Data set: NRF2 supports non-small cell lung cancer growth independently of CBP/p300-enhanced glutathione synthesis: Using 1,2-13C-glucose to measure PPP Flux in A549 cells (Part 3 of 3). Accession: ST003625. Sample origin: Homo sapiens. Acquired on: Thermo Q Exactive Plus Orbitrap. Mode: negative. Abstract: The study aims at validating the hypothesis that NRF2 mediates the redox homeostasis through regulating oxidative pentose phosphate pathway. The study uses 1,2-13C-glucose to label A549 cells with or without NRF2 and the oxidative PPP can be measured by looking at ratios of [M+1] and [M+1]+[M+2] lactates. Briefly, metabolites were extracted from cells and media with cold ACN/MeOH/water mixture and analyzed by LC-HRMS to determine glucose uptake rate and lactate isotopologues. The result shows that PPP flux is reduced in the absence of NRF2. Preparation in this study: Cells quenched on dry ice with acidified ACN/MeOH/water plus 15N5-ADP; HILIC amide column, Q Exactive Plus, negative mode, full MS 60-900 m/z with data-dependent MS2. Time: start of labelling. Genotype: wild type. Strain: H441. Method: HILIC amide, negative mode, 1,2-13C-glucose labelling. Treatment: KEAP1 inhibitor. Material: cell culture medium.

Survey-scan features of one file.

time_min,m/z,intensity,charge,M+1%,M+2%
1.15,242.007,3.3e5,-,-,-
1.15,243.018,2.5e5,-,-,-
1.15,199.133,2.4e5,-,-,-
1.15,308.011,1.4e5,-,-,-
1.15,382.012,1.3e5,-,-,-
1.15,211.097,1.3e5,-,-,-
1.15,122.024,1.2e5,-,-,-
1.15,402.091,1.1e5,-,-,-
1.15,105.045,9.1e4,-,-,-
1.15,295.078,8.6e4,-,-,-
1.15,209.118,1.2e6,1,16,-
1.15,239.032,2.4e5,-,-,-
1.15,307.013,1.7e5,-,-,-
1.15,303.039,1.5e5,-,-,-
1.15,280.992,1.1e5,-,-,-
1.15,221.118,1.0e5,-,-,-
1.15,178.842,9.4e4,-,-,-
1.16,129.055,1.2e6,1,8,-
1.16,278.995,2.2e5,-,-,-
1.16,167.019,1.6e5,-,-,-
1.16,142.040,8.1e4,-,-,-
1.16,370.916,7.1e4,-,-,-
1.16,387.254,1.6e5,-,-,-
1.16,143.990,1.4e5,-,-,-
1.16,151.042,2.1e5,-,-,-
1.17,248.952,1.7e5,-,-,-
1.17,130.991,1.3e6,-,-,-
1.17,91.029,8.0e5,-,-,-
1.18,302.055,1.2e5,-,-,-
1.18,141.091,1.1e5,-,-,-
1.18,320.100,1.1e5,-,-,-
1.18,125.899,7.2e4,-,-,-
1.18,249.100,5.4e5,-,-,-
1.18,169.876,2.8e5,-,-,-
1.18,116.933,2.1e5,-,-,-
1.18,90.018,1.5e5,-,-,-
1.18,187.046,1.1e5,-,-,-
1.18,248.948,9.8e4,-,-,-
1.19,135.970,1.0e6,-,-,-
1.19,313.931,1.6e5,-,-,-
1.19,82.040,1.4e5,-,-,-
1.19,237.950,7.7e4,-,-,-
1.19,250.042,7.2e4,-,-,-
1.19,370.070,7.2e4,-,-,-
1.20,115.002,5.4e5,1,6,-
1.20,117.927,4.7e5,-,-,-
1.20,133.991,1.8e5,-,-,-
1.20,201.113,1.0e5,-,-,-
1.20,127.947,9.2e4,-,-,-
1.20,585.328,8.1e4,-,-,-
1.20,339.301,7.9e4,-,-,-
1.20,112.954,2.0e5,-,-,-
1.20,248.998,1.0e5,-,-,-
1.21,166.061,8.9e4,-,-,-
1.21,149.023,8.7e4,-,-,-
1.21,285.207,7.3e4,-,-,-
1.21,124.050,7.2e4,-,-,-
1.21,349.251,1.9e6,1,25,-
1.21,129.091,1.3e6,1,8,-
1.21,95.951,2.0e5,-,-,-
1.21,160.934,1.2e5,-,-,-
1.22,94.994,2.0e5,-,-,-
1.22,192.911,7.1e4,-,-,-
1.22,83.024,7.5e5,-,-,-
1.22,267.090,6.8e5,1,11,-
1.22,248.846,5.0e5,-,-,-
1.22,60.019,2.0e5,-,-,-
1.22,305.082,2.0e5,1,34,-
1.22,270.208,1.1e5,-,-,-
1.22,239.201,8.1e4,-,-,-
1.22,258.002,7.1e4,-,-,-
1.22,238.040,7.1e4,-,-,-
1.23,265.075,7.7e5,1,10,-
1.23,251.059,1.0e5,-,-,-
1.23,94.029,8.4e4,-,-,-
1.23,227.128,8.4e4,-,-,-
1.23,287.984,8.0e4,-,-,-
1.23,230.053,7.3e4,-,-,-
1.23,295.155,2.4e5,-,-,-
1.23,147.011,1.2e5,-,-,-
1.23,215.165,1.0e5,-,-,-
1.23,396.087,8.7e5,1,21,-
1.23,134.893,6.9e5,-,-,-
1.23,443.958,3.0e5,-,-,-
1.23,154.993,2.8e5,-,-,-
1.23,433.017,2.7e5,1,34,-
1.23,415.095,2.0e5,-,-,-
1.23,255.121,1.9e5,-,-,-
1.23,416.939,1.7e5,-,-,-
1.23,507.057,1.6e5,-,-,-
1.23,354.086,1.5e5,-,-,-
1.23,168.102,1.4e5,-,-,-
1.23,327.087,1.3e5,-,-,-
1.23,429.079,1.2e5,-,-,-
1.23,498.289,1.2e5,-,-,-
1.23,358.151,1.2e5,-,-,-
1.23,152.985,1.2e5,-,-,-
1.23,197.118,1.2e5,-,-,-
1.23,471.126,1.1e5,-,-,-
1.23,74.006,9.1e4,-,-,-
1.23,466.115,8.9e4,-,-,-
1.23,287.086,8.0e4,-,-,-
1.24,289.102,1.4e6,1,16,-
1.24,329.233,1.4e6,1,20,-
1.24,231.135,1.1e6,1,11,-
1.24,115.039,5.6e5,-,-,-
1.24,171.113,3.8e5,-,-,-
1.24,418.069,3.5e5,1,19,-
1.24,329.176,3.2e5,-,-,-
1.24,169.877,2.7e5,-,-,-
1.24,211.097,2.5e5,-,-,-
1.24,392.229,2.3e5,-,-,-
1.24,124.990,1.9e5,-,-,-
1.24,440.196,1.6e5,-,-,-
1.24,194.038,1.1e5,-,-,-
1.24,200.999,1.1e5,-,-,-
1.24,187.133,1.1e5,-,-,-
1.24,243.160,1.0e5,-,-,-
1.24,223.097,9.9e4,-,-,-
1.24,287.223,9.3e4,-,-,-
1.24,229.050,8.4e4,-,-,-
1.24,211.170,8.1e4,-,-,-
1.24,201.149,8.1e4,-,-,-
1.24,256.192,7.3e4,-,-,-
1.24,101.023,1.0e6,1,4,-
1.24,88.011,9.3e5,-,-,-
1.24,383.991,5.4e5,-,-,-
1.24,185.117,3.5e5,-,-,-
1.24,148.032,3.4e5,-,-,-
1.24,208.054,3.0e5,-,-,-
1.24,136.990,2.9e5,-,-,-
1.24,255.114,2.7e5,-,-,-
1.24,101.034,2.6e5,-,-,-
1.24,305.096,2.6e5,-,-,-
1.24,425.123,2.5e5,-,-,-
1.24,89.023,2.5e5,-,-,-
1.24,356.972,2.0e5,-,-,-
1.24,159.065,2.0e5,-,-,-
1.24,159.102,1.4e5,-,-,-
1.24,183.102,1.3e5,-,-,-
1.24,261.109,1.3e5,-,-,-
1.24,371.328,1.2e5,-,-,-
1.24,225.113,1.2e5,-,-,-
1.24,398.123,1.1e5,-,-,-
1.24,181.086,1.1e5,-,-,-
1.24,185.045,1.1e5,-,-,-
1.24,135.044,1.1e5,-,-,-
1.24,362.952,1.1e5,-,-,-
1.24,128.045,9.9e4,-,-,-
1.24,384.097,9.7e4,-,-,-
1.24,365.210,9.3e4,-,-,-
1.24,185.081,8.9e4,-,-,-
1.24,99.007,8.8e4,-,-,-
1.24,444.406,8.8e4,-,-,-
1.24,198.113,8.8e4,-,-,-
1.24,285.126,8.0e4,-,-,-
1.24,445.955,7.1e4,-,-,-
1.24,149.060,7.0e4,-,-,-
1.25,115.075,1.2e6,-,-,-
1.25,370.108,3.3e5,-,-,-
1.25,249.025,2.7e5,-,-,-
1.25,134.035,2.7e5,-,-,-
1.25,303.013,2.7e5,-,-,-
1.25,123.901,2.3e5,-,-,-
1.25,305.010,1.1e5,-,-,-
1.25,302.985,8.5e4,-,-,-
1.25,309.171,7.7e4,-,-,-
1.25,556.397,7.4e4,-,-,-
1.25,295.085,7.4e4,-,-,-
1.25,125.060,7.3e4,-,-,-
1.25,83.013,7.1e4,-,-,-
1.25,96.968,7.0e4,-,-,-
1.25,307.112,1.2e6,1,16,-
1.25,71.013,1.9e5,-,-,-
1.25,187.060,1.9e5,-,-,-
1.25,327.057,1.8e5,-,-,-
1.25,361.151,1.4e5,-,-,-
1.25,305.172,1.4e5,-,-,-
1.25,360.312,1.0e5,-,-,-
1.25,274.048,1.0e5,-,-,-
1.25,549.104,1.0e5,-,-,-
1.25,157.005,7.7e4,-,-,-
1.25,229.134,7.5e4,-,-,-
1.26,330.032,8.5e5,1,12,6
1.26,101.060,8.0e5,1,6,-
1.26,249.100,4.7e5,-,-,-
1.26,201.025,2.6e5,-,-,-
1.26,328.071,1.3e5,-,-,-
1.26,75.007,1.2e5,-,-,-
1.26,298.060,1.1e5,-,-,-
1.26,304.115,7.8e4,-,-,-
1.26,369.097,7.8e4,-,-,-
1.26,135.970,1.0e6,-,-,-
1.26,196.011,1.0e5,-,-,-
1.26,127.039,7.8e4,-,-,-
1.27,119.016,1.1e6,1,8,-
1.27,202.987,4.8e5,-,-,-
1.27,130.956,9.8e4,-,-,-
1.27,180.037,7.5e4,-,-,-
1.27,85.028,2.1e5,-,-,-
